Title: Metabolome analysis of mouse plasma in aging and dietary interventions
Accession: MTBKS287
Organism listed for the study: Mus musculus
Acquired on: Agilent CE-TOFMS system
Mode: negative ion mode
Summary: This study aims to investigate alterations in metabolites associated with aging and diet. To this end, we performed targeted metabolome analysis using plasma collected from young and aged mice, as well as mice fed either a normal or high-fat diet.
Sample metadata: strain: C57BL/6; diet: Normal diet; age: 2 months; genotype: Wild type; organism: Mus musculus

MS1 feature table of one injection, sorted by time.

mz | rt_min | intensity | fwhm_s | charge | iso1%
72.996 | 10.43 | 1.7e3 | 33 | - | -
275.021 | 10.44 | 3.1e3 | 3 | - | -
60.962 | 10.44 | 2.5e3 | 5 | - | -
66.001 | 10.45 | 1.5e3 | 21 | - | -
120.203 | 10.48 | 6.6e3 | 5 | - | -
60.337 | 10.48 | 5.1e3 | 7 | - | -
194.988 | 10.48 | 3.0e3 | 7 | - | -
120.791 | 10.48 | 2.8e3 | 4 | - | -
73.031 | 10.48 | 2.1e3 | 25 | - | -
61.508 | 10.48 | 1.8e3 | 5 | - | -
92.246 | 10.49 | 3.8e3 | 8 | - | -
92.582 | 10.50 | 1.6e3 | 6 | - | -
92.716 | 10.50 | 1.3e3 | 5 | - | -
60.283 | 10.51 | 5.7e3 | 9 | - | -
60.518 | 10.51 | 3.8e3 | 7 | - | -
62.126 | 10.51 | 1.3e3 | 8 | - | -
60.622 | 10.52 | 3.6e3 | 5 | - | -
92.335 | 10.52 | 3.1e3 | 7 | - | -
60.849 | 10.52 | 2.8e3 | 6 | - | -
120.977 | 10.52 | 2.4e3 | 8 | - | -
121.829 | 10.52 | 1.4e3 | 5 | - | -
121.149 | 10.54 | 2.7e3 | 5 | - | -
123.988 | 10.54 | 1.7e3 | 11 | - | -
120.172 | 10.55 | 7.1e3 | 7 | - | -
61.860 | 10.55 | 1.5e3 | 6 | - | -
58.558 | 10.57 | 3.2e3 | 5 | - | -
61.244 | 10.57 | 2.4e3 | 7 | - | -
92.660 | 10.57 | 1.5e3 | 6 | - | -
60.166 | 10.59 | 7.1e3 | 8 | - | -
121.162 | 10.59 | 2.6e3 | 4 | - | -
61.609 | 10.59 | 1.7e3 | 7 | - | -
60.184 | 10.60 | 6.9e3 | 10 | - | -
60.464 | 10.60 | 4.4e3 | 5 | - | -
60.745 | 10.60 | 3.0e3 | 3 | - | -
118.926 | 10.61 | 1.8e3 | 5 | - | -
72.993 | 10.61 | 1.6e3 | 3 | - | -
118.362 | 10.62 | 2.0e3 | 5 | - | -
61.362 | 10.63 | 2.0e3 | 3 | - | -
118.052 | 10.63 | 1.8e3 | 5 | - | -
61.563 | 10.63 | 1.7e3 | 4 | - | -
61.632 | 10.63 | 1.6e3 | 5 | - | -
120.357 | 10.64 | 4.8e3 | 7 | - | -
58.980 | 10.64 | 4.2e3 | 4 | - | -
120.682 | 10.67 | 3.2e3 | 5 | - | -
194.983 | 10.67 | 3.1e3 | 9 | - | -
120.766 | 10.67 | 2.7e3 | 5 | - | -
61.655 | 10.67 | 1.7e3 | 4 | - | -
120.625 | 10.68 | 3.3e3 | 3 | - | -
122.041 | 10.69 | 2.8e3 | 5 | - | -
60.509 | 10.70 | 4.1e3 | 9 | - | -
61.089 | 10.71 | 3.1e3 | 9 | - | -
77.997 | 10.72 | 4.5e3 | 110 | - | -
60.963 | 10.72 | 2.5e3 | 5 | - | -
92.313 | 10.73 | 3.4e3 | 12 | - | -
124.040 | 10.73 | 2.0e3 | 5 | - | -
60.844 | 10.76 | 2.9e3 | 13 | - | -
92.626 | 10.76 | 1.6e3 | 7 | - | -
92.335 | 10.77 | 3.2e3 | 9 | - | -
118.774 | 10.77 | 1.7e3 | 6 | - | -
682.029 | 10.77 | 1.5e3 | 27 | - | -
60.202 | 10.78 | 6.7e3 | 3 | - | -
120.721 | 10.78 | 3.0e3 | 6 | - | -
120.357 | 10.79 | 4.7e3 | 6 | - | -
92.223 | 10.79 | 4.4e3 | 6 | - | -
60.545 | 10.79 | 3.9e3 | 4 | - | -
120.778 | 10.79 | 3.1e3 | 11 | - | -
62.028 | 10.79 | 2.4e3 | 7 | - | -
61.723 | 10.79 | 1.6e3 | 5 | - | -
121.784 | 10.80 | 1.4e3 | 5 | - | -
77.023 | 10.81 | 2.4e3 | 6 | - | -
106.025 | 10.81 | 1.7e3 | 8 | - | -
58.936 | 10.82 | 5.0e3 | 12 | - | -
61.426 | 10.83 | 1.8e3 | 7 | - | -
194.988 | 10.84 | 3.2e3 | 11 | - | -
118.926 | 10.84 | 1.7e3 | 7 | - | -
92.313 | 10.86 | 3.2e3 | 6 | - | -
75.980 | 10.86 | 2.4e3 | 756 | - | -
60.166 | 10.87 | 6.9e3 | 17 | - | -
60.953 | 10.87 | 2.6e3 | 7 | - | -
123.990 | 10.87 | 1.8e3 | 6 | - | -
62.023 | 10.89 | 2.7e3 | 5 | - | -
124.035 | 10.90 | 2.3e3 | 11 | - | -
61.363 | 10.90 | 2.0e3 | 4 | - | -
682.021 | 10.90 | 1.5e3 | 35 | - | -
92.268 | 10.91 | 3.6e3 | 6 | - | -
118.280 | 10.91 | 1.9e3 | 9 | - | -
121.483 | 10.91 | 1.6e3 | 3 | - | -
92.195 | 10.93 | 4.9e3 | 7 | - | -
61.276 | 10.93 | 2.3e3 | 7 | - | -
106.021 | 10.93 | 2.0e3 | 9 | - | -
118.958 | 10.93 | 1.7e3 | 6 | - | -
61.591 | 10.94 | 1.7e3 | 3 | - | -
92.632 | 10.94 | 1.6e3 | 6 | - | -
61.851 | 10.94 | 1.4e3 | 5 | - | -
61.089 | 10.97 | 3.2e3 | 8 | - | -
92.564 | 10.97 | 1.8e3 | 6 | - | -
152.063 | 10.97 | 1.7e3 | 9 | - | -
61.874 | 10.97 | 1.3e3 | 6 | - | -
61.609 | 10.98 | 1.6e3 | 7 | - | -
121.355 | 10.99 | 2.0e3 | 5 | - | -
